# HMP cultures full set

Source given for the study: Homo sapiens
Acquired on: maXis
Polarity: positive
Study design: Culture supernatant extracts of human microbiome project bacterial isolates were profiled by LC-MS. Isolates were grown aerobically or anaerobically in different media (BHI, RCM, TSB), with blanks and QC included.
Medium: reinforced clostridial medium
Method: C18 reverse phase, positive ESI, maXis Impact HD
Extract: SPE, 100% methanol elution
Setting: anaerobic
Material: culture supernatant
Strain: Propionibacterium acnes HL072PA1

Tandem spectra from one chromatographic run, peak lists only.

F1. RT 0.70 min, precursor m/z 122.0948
**Large [above 30% of base peak]** 105.070
**Medium [10-30%]** 80.058; 99.944
**Small [below 10%]** 78.026; 79.053; 96.046; 103.052; 106.026; 113.958

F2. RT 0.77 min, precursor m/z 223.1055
**Large [above 30% of base peak]** 120.079; 166.085
**Medium [10-30%]** 177.100; 223.107
**Small [below 10%]** 103.050; 107.050; 119.064; 121.090; 133.030; 134.055; 147.039; 158.907; 159.962; 159.988; 162.124; 167.089; 174.028; 178.060; 180.089; 182.081; 214.133

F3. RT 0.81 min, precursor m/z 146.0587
**Large [above 30% of base peak]** 118.064; 146.059
**Small [below 10%]** 91.052; 117.056; 119.068; 141.051

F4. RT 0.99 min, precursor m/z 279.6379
**Large [above 30% of base peak]** 91.053; 120.080; 136.074; 197.104; 214.130
**Medium [10-30%]** 86.096; 87.098; 110.069; 123.041; 130.066; 138.061; 140.085; 158.023; 165.052; 166.107; 168.987; 170.106; 181.089; 182.080; 197.167; 208.066; 232.094; 244.167; 246.142; 250.133; 257.132; 276.147
**Small [below 10%]** 114.066; 117.056; 137.046; 153.094; 166.965; 180.109; 226.158; 255.776; 269.162

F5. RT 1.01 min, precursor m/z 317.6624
**Large [above 30% of base peak]** 120.079; 177.102
**Medium [10-30%]** 86.093; 110.071; 115.074; 121.088; 136.075; 143.077; 144.078; 145.097; 150.058; 178.109; 188.079; 205.085; 229.056; 242.152; 260.161; 277.131; 291.040; 295.147; 304.116
**Small [below 10%]** 84.961; 114.066; 135.966; 156.053; 159.076; 165.105; 171.076; 187.016; 195.100; 199.087; 213.110; 217.117; 263.123; 298.116; 315.692

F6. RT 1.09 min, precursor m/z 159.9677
**Large [above 30% of base peak]** 143.014
**Medium [10-30%]** 144.079
**Small [below 10%]** 113.962; 115.019; 118.939; 119.015; 125.031; 125.962; 128.944; 130.003; 130.064; 130.954; 132.042; 132.078; 137.040; 141.959; 142.994; 143.067; 150.016; 153.955; 155.051; 159.969

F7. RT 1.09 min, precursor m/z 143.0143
**Large [above 30% of base peak]** 143.016
**Medium [10-30%]** 106.941
**Small [below 10%]** 86.945; 87.027; 90.944; 97.063; 99.041; 101.009; 102.949; 107.948; 109.029; 113.964; 115.020; 115.048; 115.090; 116.049; 116.971; 119.020; 128.019; 130.964; 131.968; 136.948

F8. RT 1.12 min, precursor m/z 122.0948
**Large [above 30% of base peak]** 105.068; 122.095
**Small [below 10%]** 80.046; 97.990; 103.054

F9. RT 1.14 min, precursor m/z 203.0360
**Large [above 30% of base peak]** 127.036
**Medium [10-30%]** 144.080; 146.057; 188.071
**Small [below 10%]** 85.027; 85.080; 94.066; 106.943; 110.069; 117.008; 120.077; 129.138; 132.957; 133.072; 178.975; 179.070; 185.026; 189.081; 195.125; 201.061

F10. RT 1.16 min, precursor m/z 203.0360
**Large [above 30% of base peak]** 127.039
**Medium [10-30%]** 110.072; 146.056; 182.081
**Small [below 10%]** 93.050; 113.960; 119.066; 121.006; 121.083; 126.054; 127.089; 128.035; 132.082; 138.028; 144.072; 149.111; 156.077; 157.173; 158.040; 159.965; 188.065

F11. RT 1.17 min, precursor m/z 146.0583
**Large [above 30% of base peak]** 146.059
**Medium [10-30%]** 118.063
**Small [below 10%]** 91.052; 104.010; 116.945; 122.017; 127.040

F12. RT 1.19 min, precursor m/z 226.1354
**Large [above 30% of base peak]** 86.096; 110.071; 137.073; 156.071; 211.107
**Medium [10-30%]** 82.060; 84.074; 85.980; 86.057; 91.051; 112.087; 113.030; 113.073; 115.960; 118.941; 122.069; 124.083; 125.067; 132.078; 132.104; 134.070; 134.087; 136.073; 141.098; 157.106; 159.963; 162.045; 169.074; 179.103; 181.134; 182.078; 197.124; 198.099; 209.149; 215.131; 224.190
